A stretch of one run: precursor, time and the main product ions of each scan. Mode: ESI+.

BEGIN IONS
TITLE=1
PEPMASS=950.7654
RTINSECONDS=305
115.0872 14
136.0755 20
169.0975 9
169.1335 16
183.1472 49
197.1296 11
198.1232 23
211.1424 28
217.1345 12
226.1188 100
227.1041 12
227.1214 16
257.1261 11
323.1701 29
327.1663 13
339.2041 10
354.1752 18
366.1351 11
408.2204 11
410.2404 10
436.2548 17
452.2894 11
453.2443 19
470.2377 10
493.2762 9
511.2859 12
624.3734 11
762.4120 9
END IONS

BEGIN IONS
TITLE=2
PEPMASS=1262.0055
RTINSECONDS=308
155.1173 16
169.1342 15
183.1486 48
197.1283 26
203.1214 54
211.1442 44
226.1190 100
231.1152 22
310.2113 15
323.1727 35
327.1653 20
339.2011 18
436.2549 53
440.2467 15
470.2456 24
511.2929 26
533.3071 17
598.3059 34
624.3683 31
697.3695 21
755.4506 16
836.5127 17
862.4834 17
905.5135 15
946.5279 22
1059.6233 20
1060.6195 25
1144.6512 15
END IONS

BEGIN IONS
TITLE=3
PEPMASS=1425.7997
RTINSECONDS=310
183.1486 22
211.1418 28
226.1184 100
226.1565 15
309.1570 14
323.1706 21
324.1803 10
327.1665 12
339.2028 15
340.2050 10
388.1618 10
408.2618 17
436.2556 60
440.2499 12
470.2395 18
511.2881 21
534.3660 14
598.3008 22
624.3730 18
625.3757 17
834.5073 10
893.4944 11
1059.6183 11
1137.6490 11
1189.9382 11
1190.4075 14
1190.6685 12
1190.8868 10
END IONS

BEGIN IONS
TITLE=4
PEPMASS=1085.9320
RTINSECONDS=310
115.0874 20
169.1328 17
183.1488 49
197.1275 23
211.1438 39
212.1393 14
226.1182 100
226.1520 20
227.1235 18
268.1274 30
280.1634 14
286.1412 41
309.1523 14
323.1710 33
327.1637 20
354.1776 38
381.2131 29
399.2238 28
426.2369 20
436.2574 32
453.2434 17
507.2228 21
552.3180 19
598.3037 23
624.3699 30
625.3760 16
697.3672 22
1059.6184 19
END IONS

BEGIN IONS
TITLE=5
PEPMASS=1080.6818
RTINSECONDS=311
110.0735 17
115.0893 15
155.1182 25
183.1491 57
197.1262 35
198.1273 31
203.1224 50
211.1452 45
217.1287 17
226.1191 100
226.1527 17
227.1221 25
231.1200 17
242.1487 15
323.1717 35
327.1682 30
339.2023 17
354.1770 25
436.2542 21
470.2422 16
507.2235 24
511.2888 27
552.3134 17
598.2937 16
624.3740 18
697.3730 20
862.4717 19
1059.6089 17
END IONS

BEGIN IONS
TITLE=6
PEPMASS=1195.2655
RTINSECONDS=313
169.1316 20
183.1487 61
185.0889 20
211.1449 46
226.1189 100
268.1273 65
286.1409 47
287.1465 16
309.1557 21
323.1742 26
327.1627 33
342.1844 17
356.1930 16
371.2300 30
381.2102 57
396.2180 15
399.2268 43
436.2556 52
470.2412 24
511.2841 40
512.2925 16
598.3028 27
624.3730 37
946.5374 24
1059.6208 32
1060.6073 21
1143.6478 24
1144.6548 30
END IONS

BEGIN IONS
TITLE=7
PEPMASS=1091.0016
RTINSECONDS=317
183.1497 70
198.1197 18
211.1425 37
217.1346 18
226.1189 100
226.1558 22
227.1203 24
268.1346 18
268.1629 20
286.1404 24
309.1586 18
323.1723 40
325.1854 34
327.1685 19
340.1649 23
354.1771 42
381.2136 31
422.2330 27
436.2564 42
453.2436 25
470.2417 20
473.2330 20
476.2209 19
507.2208 26
511.2841 27
598.3064 23
624.3787 24
697.3774 21
END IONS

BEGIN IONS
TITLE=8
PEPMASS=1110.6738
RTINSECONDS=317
169.1319 17
170.1368 18
183.1489 72
197.1275 19
198.1240 41
211.1419 29
212.1430 24
226.1185 100
227.1194 22
268.1671 22
282.1777 16
323.1736 34
339.1967 18
340.1635 21
367.2354 17
410.2439 32
436.2567 50
437.2521 17
440.2544 20
453.2491 19
480.3139 16
566.3247 22
572.3144 20
588.2725 18
624.3723 27
862.4784 21
911.4974 17
1059.6071 16
END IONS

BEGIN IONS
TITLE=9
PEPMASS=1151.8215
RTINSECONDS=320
110.0716 15
169.1351 26
183.1508 44
197.1294 18
198.1220 40
203.1244 23
211.1472 19
226.1172 100
227.1193 14
240.0979 14
243.1094 13
323.1693 21
327.1643 25
354.1724 21
436.2508 32
453.2517 17
511.2903 14
512.2980 15
553.3105 13
572.3286 13
598.2980 15
624.3719 21
762.4216 13
905.4903 16
1059.6234 17
1060.6292 19
1143.6515 34
1144.6708 16
END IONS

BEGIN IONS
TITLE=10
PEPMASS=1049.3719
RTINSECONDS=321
169.1322 15
183.1495 56
197.1324 16
198.1222 30
203.1208 31
211.1436 49
212.1442 16
226.1178 100
227.1206 21
257.1226 23
268.1643 20
280.1630 17
298.1767 19
323.1787 20
354.1762 20
408.2680 22
410.2429 18
426.2527 16
436.2474 21
448.2348 17
453.2454 28
511.2867 31
525.3359 17
550.3311 17
566.3341 17
572.3227 20
598.2975 21
873.5441 16
END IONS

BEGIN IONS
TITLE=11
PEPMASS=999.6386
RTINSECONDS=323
183.1500 43
184.1500 13
198.1237 21
211.1438 28
226.1169 100
244.1370 16
258.1423 11
261.1170 11
323.1720 35
324.2306 12
340.1745 14
354.1788 24
356.1811 11
367.2278 15
379.2279 11
381.2163 18
408.2506 14
436.2739 12
511.2866 15
581.3064 12
624.3859 14
697.3739 18
744.4279 11
759.9787 12
760.4867 14
812.4401 14
890.0286 12
946.5510 12
END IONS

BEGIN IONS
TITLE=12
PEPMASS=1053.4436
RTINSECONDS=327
110.0704 20
169.1340 19
183.1485 40
198.1238 28
203.1182 28
211.1424 49
212.1497 16
226.1195 100
227.1210 23
229.1342 27
239.1110 16
261.1202 16
280.1616 16
282.1802 15
309.1552 19
323.1712 28
327.1644 43
354.1783 25
356.1918 17
408.2610 15
436.2597 33
440.2458 16
453.2533 19
507.2231 17
525.3424 24
624.3712 22
862.4780 26
946.5294 18
END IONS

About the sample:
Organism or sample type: Homo sapiens
Mass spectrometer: maXis
Method: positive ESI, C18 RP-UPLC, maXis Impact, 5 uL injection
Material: breast milk
Extract: methanol-water (4:1)
Clinical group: healthy
